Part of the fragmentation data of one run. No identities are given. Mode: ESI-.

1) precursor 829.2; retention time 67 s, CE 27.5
MZ: [323.1, 341.0, 503.0, 504.1, 588.2, 604.9, 606.0, 665.1, 666.0, 750.1]
ab: [0.29, 0.21, 0.52, 0.46, 0.19, 0.24, 0.30, 0.79, 1.00, 0.22]

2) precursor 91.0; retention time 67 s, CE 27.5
MZ: [59.0, 70.9, 88.9, 90.9]
ab: [0.06, 0.10, 0.05, 1.00]

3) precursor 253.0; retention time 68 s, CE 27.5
MZ: [120.9]
ab: [1.00]

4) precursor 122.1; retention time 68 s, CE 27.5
MZ: [77.0, 77.9, 122.0]
ab: [0.01, 0.08, 1.00]

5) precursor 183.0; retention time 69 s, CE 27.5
MZ: [165.0]
ab: [1.00]

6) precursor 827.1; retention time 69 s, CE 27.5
MZ: [341.0, 383.2, 442.8, 485.1, 503.0, 587.1, 665.0, 707.2, 749.1, 767.0]
ab: [0.12, 0.07, 0.11, 0.07, 0.63, 0.14, 1.00, 0.11, 0.31, 0.18]

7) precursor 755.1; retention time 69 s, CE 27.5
MZ: [273.0, 408.0, 409.1, 426.0, 488.0, 620.0]
ab: [0.07, 1.00, 0.06, 0.07, 0.04, 0.02]

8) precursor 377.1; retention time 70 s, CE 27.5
MZ: [133.9, 346.0, 347.1]
ab: [0.07, 1.00, 0.12]

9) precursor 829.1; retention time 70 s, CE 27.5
MZ: [323.0, 503.0, 504.0, 545.2, 586.9, 665.1, 666.1, 749.2, 750.1, 767.1]
ab: [0.49, 0.57, 0.17, 0.18, 0.30, 1.00, 0.53, 0.23, 0.20, 0.18]

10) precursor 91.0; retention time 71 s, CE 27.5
MZ: [59.0, 71.0, 89.0, 90.9]
ab: [0.07, 0.09, 0.05, 1.00]

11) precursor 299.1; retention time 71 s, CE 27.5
MZ: [166.9, 168.0]
ab: [1.00, 0.03]

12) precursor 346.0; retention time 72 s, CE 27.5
MZ: [210.9]
ab: [1.00]

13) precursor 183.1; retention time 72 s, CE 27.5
MZ: [139.1, 165.0]
ab: [0.02, 1.00]

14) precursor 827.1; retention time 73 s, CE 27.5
MZ: [341.0, 442.8, 503.0, 545.3, 587.0, 604.9, 665.0, 707.3, 749.1, 767.0]
ab: [0.18, 0.08, 0.60, 0.09, 0.15, 0.11, 1.00, 0.14, 0.32, 0.20]

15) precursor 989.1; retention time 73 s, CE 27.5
MZ: [323.1, 502.9, 586.9, 665.0, 707.3, 749.2, 767.0, 827.0, 869.2, 911.2]
ab: [0.24, 0.12, 0.09, 0.35, 0.13, 0.11, 0.09, 1.00, 0.09, 0.08]

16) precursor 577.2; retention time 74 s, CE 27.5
MZ: [179.0, 221.0, 256.1, 300.0, 341.0, 383.2, 384.2, 397.2, 425.1, 443.4]
ab: [0.20, 0.16, 0.08, 0.40, 0.17, 1.00, 0.08, 0.29, 0.09, 0.09]

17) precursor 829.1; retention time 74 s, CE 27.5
MZ: [340.9, 503.0, 504.0, 588.0, 665.1, 666.0, 749.2, 750.1, 767.0, 768.0]
ab: [0.18, 0.51, 0.35, 0.12, 1.00, 0.78, 0.20, 0.23, 0.13, 0.16]

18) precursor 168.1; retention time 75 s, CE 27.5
MZ: [124.0, 148.1, 167.9]
ab: [1.00, 0.63, 0.02]

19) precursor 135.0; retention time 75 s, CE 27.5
MZ: [90.9, 92.0, 134.9]
ab: [0.02, 0.04, 1.00]

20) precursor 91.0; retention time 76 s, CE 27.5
MZ: [59.0, 71.0, 89.0, 90.9]
ab: [0.06, 0.09, 0.04, 1.00]

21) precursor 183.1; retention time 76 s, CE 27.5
MZ: [138.9, 164.9]
ab: [0.05, 1.00]

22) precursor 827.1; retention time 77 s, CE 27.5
MZ: [341.0, 383.2, 485.1, 503.1, 545.3, 586.9, 665.2, 749.1, 767.2, 809.1]
ab: [0.13, 0.17, 0.18, 0.59, 0.15, 0.17, 1.00, 0.67, 0.14, 0.26]

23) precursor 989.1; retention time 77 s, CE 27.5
MZ: [383.2, 485.1, 605.1, 665.0, 707.2, 749.0, 766.9, 827.0, 869.2, 911.2]
ab: [0.10, 0.86, 0.19, 0.58, 0.10, 0.24, 0.07, 1.00, 0.11, 0.21]

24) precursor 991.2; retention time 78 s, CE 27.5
MZ: [485.2, 486.2, 606.0, 665.1, 666.0, 750.1, 827.2, 828.1, 870.3, 912.1]
ab: [0.55, 0.40, 0.17, 0.31, 0.57, 0.20, 0.32, 1.00, 0.15, 0.43]

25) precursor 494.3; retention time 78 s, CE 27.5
MZ: [160.9, 383.1, 413.1, 434.3, 455.2, 456.3, 464.0, 465.8, 476.3, 485.1]
ab: [1.00, 0.04, 0.35, 0.54, 0.35, 0.05, 0.94, 0.07, 0.28, 0.26]

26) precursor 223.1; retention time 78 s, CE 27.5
MZ: [205.0, 206.0]
ab: [0.29, 1.00]

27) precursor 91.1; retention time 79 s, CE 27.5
MZ: [59.0, 70.9, 88.9, 91.0]
ab: [0.06, 0.09, 0.04, 1.00]

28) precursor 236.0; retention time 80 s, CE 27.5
MZ: [148.0, 149.0, 164.0, 174.0, 191.1, 191.9, 193.0, 218.2, 220.0, 221.3]
ab: [0.71, 0.04, 0.03, 0.12, 0.17, 1.00, 0.11, 0.03, 0.18, 0.02]

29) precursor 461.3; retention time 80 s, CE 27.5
MZ: [387.2, 388.2, 399.1, 413.2, 417.2, 418.3, 425.1, 431.1, 443.0]
ab: [0.12, 0.02, 0.03, 0.04, 1.00, 0.15, 0.06, 0.04, 0.03]

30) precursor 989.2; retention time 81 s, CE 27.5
MZ: [503.0, 605.0, 665.2, 707.3, 749.1, 766.9, 827.0, 911.2, 929.2, 971.2]
ab: [0.25, 0.19, 1.00, 0.18, 0.35, 0.18, 0.92, 0.32, 0.12, 0.11]

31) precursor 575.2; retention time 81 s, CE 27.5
MZ: [449.0, 454.6, 455.6, 494.1, 515.3, 531.3, 536.1, 545.1, 557.3, 565.1]
ab: [0.06, 0.08, 0.05, 0.34, 0.45, 0.06, 1.00, 0.55, 0.06, 0.09]

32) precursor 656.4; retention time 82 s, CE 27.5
MZ: [515.2, 536.2, 545.2, 575.1, 575.8, 596.2, 596.9, 617.1, 626.2, 627.0]
ab: [0.08, 0.10, 0.14, 0.41, 0.11, 0.71, 0.08, 1.00, 0.86, 0.07]

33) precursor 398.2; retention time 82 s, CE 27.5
MZ: [175.1, 218.0, 219.2]
ab: [0.04, 1.00, 0.10]

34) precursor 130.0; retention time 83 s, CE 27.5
MZ: [130.1]
ab: [1.00]

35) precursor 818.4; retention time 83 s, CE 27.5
MZ: [656.2, 677.4, 698.1, 707.2, 737.1, 738.2, 758.2, 779.2, 780.0, 788.2]
ab: [0.26, 0.29, 0.16, 0.10, 1.00, 0.03, 0.60, 0.67, 0.03, 0.32]

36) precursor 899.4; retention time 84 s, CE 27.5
MZ: [647.1, 737.2, 758.4, 779.1, 788.4, 818.3, 827.1, 839.3, 860.3, 869.2]
ab: [0.09, 0.37, 0.26, 0.22, 0.14, 1.00, 0.10, 0.59, 0.95, 0.39]

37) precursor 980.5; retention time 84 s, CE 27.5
MZ: [818.3, 839.4, 860.3, 869.2, 899.3, 920.3, 920.9, 941.1, 941.7, 950.3]
ab: [0.52, 0.28, 0.36, 0.14, 1.00, 0.24, 0.21, 0.47, 0.19, 0.32]

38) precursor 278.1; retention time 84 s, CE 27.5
MZ: [101.0, 116.1, 158.0, 161.0, 188.0, 200.1, 218.0, 230.0, 259.9]
ab: [0.07, 0.13, 0.06, 0.10, 1.00, 0.03, 0.12, 0.45, 0.11]

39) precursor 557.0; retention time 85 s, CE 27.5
MZ: [188.1, 230.1, 278.0]
ab: [0.13, 0.03, 1.00]

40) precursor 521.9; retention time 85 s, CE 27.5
MZ: [188.0, 230.0, 278.1]
ab: [0.12, 0.03, 1.00]

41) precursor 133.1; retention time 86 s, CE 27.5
MZ: [133.2]
ab: [1.00]

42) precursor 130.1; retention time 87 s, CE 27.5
MZ: [130.0]
ab: [1.00]

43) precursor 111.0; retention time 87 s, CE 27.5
MZ: [111.0]
ab: [1.00]

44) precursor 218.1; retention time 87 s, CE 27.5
MZ: [87.9, 146.0]
ab: [1.00, 0.07]

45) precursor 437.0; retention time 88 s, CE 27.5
MZ: [218.2]
ab: [1.00]

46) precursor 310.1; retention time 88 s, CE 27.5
MZ: [148.0, 190.1, 220.0, 250.1, 262.0, 289.6, 292.0]
ab: [0.10, 0.02, 1.00, 0.06, 0.54, 0.09, 0.08]

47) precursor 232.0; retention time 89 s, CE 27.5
MZ: [79.9, 80.9, 151.2, 152.0, 153.1]
ab: [0.04, 0.05, 0.09, 1.00, 0.09]

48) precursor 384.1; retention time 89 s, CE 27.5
MZ: [129.0, 133.9, 135.0, 136.0, 176.1, 187.9, 247.9, 249.1, 254.1, 282.9]
ab: [0.09, 0.04, 1.00, 0.03, 0.17, 0.25, 0.73, 0.04, 0.09, 0.04]

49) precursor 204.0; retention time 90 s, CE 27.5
MZ: [160.0, 161.1]
ab: [1.00, 0.07]

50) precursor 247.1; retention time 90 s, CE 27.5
MZ: [117.9, 127.9]
ab: [1.00, 0.51]

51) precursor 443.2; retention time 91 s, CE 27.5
MZ: [326.1, 327.1, 357.2, 381.2, 382.2, 399.2, 400.3, 401.1, 402.2, 425.0]
ab: [0.84, 0.16, 0.24, 0.47, 0.13, 0.66, 0.17, 1.00, 0.23, 0.24]

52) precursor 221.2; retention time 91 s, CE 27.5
MZ: [200.2]
ab: [1.00]

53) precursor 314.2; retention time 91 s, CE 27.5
MZ: [152.0]
ab: [1.00]

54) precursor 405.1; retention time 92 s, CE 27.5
MZ: [149.1, 183.1, 225.0, 296.1, 344.2, 359.4, 368.3, 383.2, 386.2, 387.2]
ab: [0.16, 0.16, 0.74, 0.24, 0.18, 0.20, 0.27, 0.19, 1.00, 0.24]

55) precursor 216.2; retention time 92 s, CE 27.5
MZ: [79.8, 81.0, 135.9, 137.0, 197.1, 216.0]
ab: [0.18, 0.13, 1.00, 0.07, 0.04, 0.14]

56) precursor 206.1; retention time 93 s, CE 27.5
MZ: [78.9, 97.0, 161.0]
ab: [1.00, 0.04, 0.03]

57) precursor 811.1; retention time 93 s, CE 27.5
MZ: [405.2]
ab: [1.00]

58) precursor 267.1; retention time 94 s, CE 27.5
MZ: [134.9, 136.0]
ab: [1.00, 0.03]

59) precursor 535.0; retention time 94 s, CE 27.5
MZ: [267.2]
ab: [1.00]

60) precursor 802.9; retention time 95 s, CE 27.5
MZ: [267.1, 535.0]
ab: [0.56, 1.00]

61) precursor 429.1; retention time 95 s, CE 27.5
MZ: [134.9]
ab: [1.00]

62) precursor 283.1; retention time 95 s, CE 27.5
MZ: [151.1]
ab: [1.00]

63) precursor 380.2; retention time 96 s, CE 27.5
MZ: [146.1, 173.1, 200.1, 263.1, 290.1, 308.1, 309.1, 362.1, 363.2]
ab: [0.03, 0.02, 0.02, 0.05, 0.03, 1.00, 0.12, 0.21, 0.04]

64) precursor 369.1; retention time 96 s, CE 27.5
MZ: [133.9, 134.9, 174.0, 208.1, 281.9]
ab: [1.00, 0.06, 0.02, 0.02, 0.19]

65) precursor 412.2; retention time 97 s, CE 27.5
MZ: [128.0, 135.0, 283.0]
ab: [0.08, 0.33, 1.00]

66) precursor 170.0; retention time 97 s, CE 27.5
MZ: [58.0, 67.0, 108.1, 125.9, 128.0, 142.1, 170.1]
ab: [0.03, 0.14, 0.02, 0.79, 1.00, 0.15, 0.02]

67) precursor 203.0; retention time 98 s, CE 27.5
MZ: [97.0, 121.0, 122.9, 124.0, 173.0, 174.0, 202.9]
ab: [0.04, 0.04, 0.53, 0.04, 1.00, 0.07, 0.07]

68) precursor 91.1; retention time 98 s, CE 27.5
MZ: [59.0, 71.0, 88.9, 91.0]
ab: [0.08, 0.10, 0.06, 1.00]

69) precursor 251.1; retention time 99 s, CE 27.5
MZ: [121.0, 134.9, 136.1, 161.0, 233.0]
ab: [0.06, 1.00, 0.08, 0.05, 0.03]

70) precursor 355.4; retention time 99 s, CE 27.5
MZ: [127.0, 128.0, 144.9, 209.0, 210.2, 241.2, 311.1, 336.0, 337.2, 338.2]
ab: [0.04, 0.06, 0.19, 1.00, 0.11, 0.04, 0.08, 0.03, 0.51, 0.16]

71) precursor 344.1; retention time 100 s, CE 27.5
MZ: [190.1, 234.0, 258.0, 282.1, 285.0, 300.0, 302.0, 325.5, 326.1]
ab: [0.35, 0.07, 0.02, 0.19, 0.04, 1.00, 0.07, 0.02, 0.08]

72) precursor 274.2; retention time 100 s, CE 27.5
MZ: [173.1, 230.0]
ab: [0.11, 1.00]

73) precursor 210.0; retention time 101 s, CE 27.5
MZ: [192.2]
ab: [1.00]

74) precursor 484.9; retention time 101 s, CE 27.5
MZ: [230.2, 274.2, 369.4, 440.2, 441.1, 466.1, 467.2]
ab: [0.05, 1.00, 0.06, 0.04, 0.02, 0.06, 0.04]

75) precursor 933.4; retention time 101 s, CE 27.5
MZ: [743.3, 744.3, 761.3, 841.4, 897.3, 898.4, 915.4, 916.4]
ab: [0.07, 0.02, 0.02, 0.02, 0.05, 0.03, 1.00, 0.40]

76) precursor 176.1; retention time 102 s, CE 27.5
MZ: [146.2, 147.8, 148.9, 157.0, 158.9, 176.0]
ab: [0.01, 0.08, 0.01, 0.01, 0.01, 1.00]

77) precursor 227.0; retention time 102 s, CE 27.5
MZ: [183.0, 184.1]
ab: [1.00, 0.07]

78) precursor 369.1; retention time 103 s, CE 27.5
MZ: [181.1, 199.1, 202.0, 243.0, 249.0, 261.0, 271.1, 279.1, 296.1, 352.1]
ab: [0.19, 0.65, 0.63, 0.67, 0.18, 0.48, 0.21, 0.23, 0.13, 1.00]

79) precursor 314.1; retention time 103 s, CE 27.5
MZ: [270.1]
ab: [1.00]

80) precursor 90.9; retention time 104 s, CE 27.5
MZ: [59.0, 71.0, 89.1, 90.9]
ab: [0.06, 0.09, 0.04, 1.00]

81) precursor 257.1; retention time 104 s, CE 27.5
MZ: [123.9, 125.0, 137.1, 167.0, 194.0, 196.2, 214.0, 238.1, 239.2, 240.1]
ab: [0.13, 1.00, 0.08, 0.20, 0.09, 0.17, 0.22, 0.25, 0.08, 0.58]

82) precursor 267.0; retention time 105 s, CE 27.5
MZ: [151.0, 152.0, 177.0, 222.0]
ab: [1.00, 0.06, 0.04, 0.04]

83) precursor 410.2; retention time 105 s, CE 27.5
MZ: [229.0, 273.1, 290.1, 291.2, 349.2, 375.1, 392.3, 393.1, 394.2]
ab: [0.04, 0.08, 1.00, 0.02, 0.07, 0.02, 0.21, 0.74, 0.03]

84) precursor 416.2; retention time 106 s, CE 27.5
MZ: [125.0, 158.0, 176.0, 223.2, 230.0, 290.0, 373.1, 374.1, 375.2, 399.1]
ab: [1.00, 0.06, 0.08, 0.05, 0.32, 0.28, 0.32, 0.30, 0.06, 0.11]

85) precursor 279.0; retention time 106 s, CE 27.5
MZ: [144.0, 159.9, 235.0, 261.0]
ab: [0.04, 1.00, 0.07, 0.07]

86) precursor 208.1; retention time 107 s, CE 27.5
MZ: [108.9, 110.0, 166.0, 208.0]
ab: [1.00, 0.05, 0.20, 0.16]

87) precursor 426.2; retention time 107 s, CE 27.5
MZ: [135.0, 136.0, 158.0, 218.0, 230.0, 290.1, 291.1, 347.2, 384.2, 408.1]
ab: [1.00, 0.05, 0.13, 0.10, 0.19, 0.51, 0.07, 0.05, 0.10, 0.07]

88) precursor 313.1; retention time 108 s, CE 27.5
MZ: [231.0, 232.0, 233.0, 234.1, 249.2, 270.1]
ab: [0.37, 0.05, 1.00, 0.15, 0.02, 0.03]

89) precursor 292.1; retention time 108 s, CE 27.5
MZ: [101.0, 130.1, 161.0, 172.1, 202.0, 214.1, 232.0, 244.1, 274.0]
ab: [0.05, 0.15, 0.07, 0.05, 1.00, 0.03, 0.10, 0.42, 0.08]

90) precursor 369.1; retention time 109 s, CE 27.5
MZ: [181.1, 199.0, 202.0, 243.0, 249.0, 261.0, 271.1, 279.0, 341.1, 352.1]
ab: [0.11, 0.42, 0.35, 0.33, 0.14, 0.24, 0.10, 0.11, 0.10, 1.00]

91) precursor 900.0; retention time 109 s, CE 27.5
MZ: [427.3, 517.0, 605.2, 607.1]
ab: [0.17, 0.27, 0.05, 1.00]

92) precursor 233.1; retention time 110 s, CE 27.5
MZ: [80.9, 96.9, 153.0, 154.0]
ab: [0.04, 0.03, 1.00, 0.08]

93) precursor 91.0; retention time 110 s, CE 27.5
MZ: [58.9, 71.0, 89.0, 90.9]
ab: [0.07, 0.08, 0.03, 1.00]

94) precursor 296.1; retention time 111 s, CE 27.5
MZ: [132.9, 150.0, 151.0, 164.0, 191.0, 205.9, 264.0, 278.0]
ab: [0.10, 1.00, 0.07, 0.05, 0.05, 0.14, 0.06, 0.03]

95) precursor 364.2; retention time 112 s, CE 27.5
MZ: [217.1, 277.1, 278.0]
ab: [0.02, 1.00, 0.11]

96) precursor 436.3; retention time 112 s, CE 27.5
MZ: [274.1, 302.2, 316.0, 346.1, 347.2, 358.2, 376.1, 400.2, 418.2, 419.1]
ab: [0.14, 0.04, 0.07, 1.00, 0.15, 0.03, 0.13, 0.06, 0.13, 0.04]

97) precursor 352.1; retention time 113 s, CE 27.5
MZ: [308.1, 309.2, 334.2]
ab: [1.00, 0.04, 0.03]

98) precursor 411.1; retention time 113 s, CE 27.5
MZ: [128.0, 133.9, 216.0, 282.0, 393.2]
ab: [1.00, 0.67, 0.02, 0.23, 0.04]

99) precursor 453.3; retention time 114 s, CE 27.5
MZ: [187.0, 213.2, 221.0, 231.1, 232.1, 303.2, 337.1, 343.2, 434.2, 435.2]
ab: [0.02, 0.05, 0.12, 1.00, 0.07, 0.03, 0.10, 0.06, 0.05, 0.14]

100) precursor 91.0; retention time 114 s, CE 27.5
MZ: [59.0, 71.0, 89.0, 90.9]
ab: [0.05, 0.08, 0.03, 1.00]

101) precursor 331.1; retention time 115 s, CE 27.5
MZ: [128.0, 249.0, 251.0, 252.1, 312.2, 314.2]
ab: [0.02, 0.26, 1.00, 0.14, 0.02, 0.02]

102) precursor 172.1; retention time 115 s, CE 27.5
MZ: [154.0, 172.0]
ab: [1.00, 0.22]

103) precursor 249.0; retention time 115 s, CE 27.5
MZ: [134.9, 136.1, 191.1]
ab: [1.00, 0.02, 0.03]

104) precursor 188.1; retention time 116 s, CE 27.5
MZ: [74.0, 99.9, 116.0, 126.1, 143.1, 144.1, 169.0, 170.0, 188.1]
ab: [0.16, 0.08, 0.24, 0.05, 0.60, 1.00, 0.03, 0.04, 0.16]

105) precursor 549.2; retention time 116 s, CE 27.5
MZ: [190.0, 192.0, 196.0, 310.0, 343.2, 352.0, 353.3, 354.2, 358.1, 387.0]
ab: [0.31, 0.15, 0.24, 0.22, 0.11, 0.60, 0.12, 0.53, 0.82, 1.00]

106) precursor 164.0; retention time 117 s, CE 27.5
MZ: [146.9, 164.0]
ab: [1.00, 0.40]

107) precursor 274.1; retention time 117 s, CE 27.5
MZ: [192.1, 194.1, 195.1]
ab: [0.07, 1.00, 0.05]

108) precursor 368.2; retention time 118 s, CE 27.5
MZ: [146.9, 164.1, 165.0, 206.2, 224.1, 259.1, 287.0, 317.3, 350.2, 351.1]
ab: [0.13, 1.00, 0.12, 0.12, 0.04, 0.11, 0.07, 0.05, 0.10, 0.20]

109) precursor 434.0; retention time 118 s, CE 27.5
MZ: [192.0, 193.1, 241.0, 242.0, 354.1, 355.2]
ab: [0.32, 0.04, 1.00, 0.06, 0.67, 0.10]

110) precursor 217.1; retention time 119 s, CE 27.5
MZ: [80.0, 80.9, 96.9, 136.9, 138.0, 217.0]
ab: [0.06, 0.14, 0.04, 1.00, 0.08, 0.07]

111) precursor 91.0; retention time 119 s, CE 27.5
MZ: [59.0, 71.0, 88.9, 90.9]
ab: [0.07, 0.09, 0.04, 1.00]

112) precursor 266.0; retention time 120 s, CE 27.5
MZ: [133.9]
ab: [1.00]

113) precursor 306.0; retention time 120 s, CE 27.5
MZ: [173.9, 202.0, 216.0, 224.0, 225.1, 226.0, 227.1, 230.0, 258.0, 288.0]
ab: [0.10, 0.06, 0.07, 1.00, 0.07, 0.52, 0.05, 0.02, 0.02, 0.07]

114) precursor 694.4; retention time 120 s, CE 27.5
MZ: [561.1, 583.1, 584.0, 663.4, 664.4, 670.5, 676.5, 677.3, 685.3, 685.9]
ab: [0.15, 1.00, 0.16, 0.47, 0.09, 0.24, 0.45, 0.11, 0.98, 0.24]

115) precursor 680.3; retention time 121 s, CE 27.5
MZ: [194.1, 221.1, 305.2, 340.9, 383.1, 407.2, 485.2, 486.2, 663.1, 672.1]
ab: [0.15, 0.15, 0.10, 0.07, 0.19, 0.14, 1.00, 0.15, 0.12, 0.10]

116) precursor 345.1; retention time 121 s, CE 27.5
MZ: [263.1, 265.1, 266.1]
ab: [0.19, 1.00, 0.12]

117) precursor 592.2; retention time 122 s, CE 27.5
MZ: [193.1, 237.0, 239.0, 354.1, 471.4, 533.2, 557.2, 573.3, 574.3, 575.3]
ab: [0.13, 0.88, 0.12, 0.15, 0.07, 1.00, 0.04, 0.77, 0.25, 0.04]

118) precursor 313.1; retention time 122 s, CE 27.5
MZ: [233.0, 234.1, 268.0]
ab: [1.00, 0.13, 0.06]

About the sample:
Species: Rattus norvegicus
Acquired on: Thermo Q Exactive Orbitrap
Study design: Study of cerebral metabolite pools in rat brain after acute cocaine injection and after withdrawal following repeated cocaine, compared with controls.
Sample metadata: material: brain tissue; method: negative mode, reversed phase C18-PFP; chromatography: Reversed phase; ACE Excel 2 C18-PFP (100 x 2.1mm, 2um)
Title: Cocaine administration and withdrawal
Repository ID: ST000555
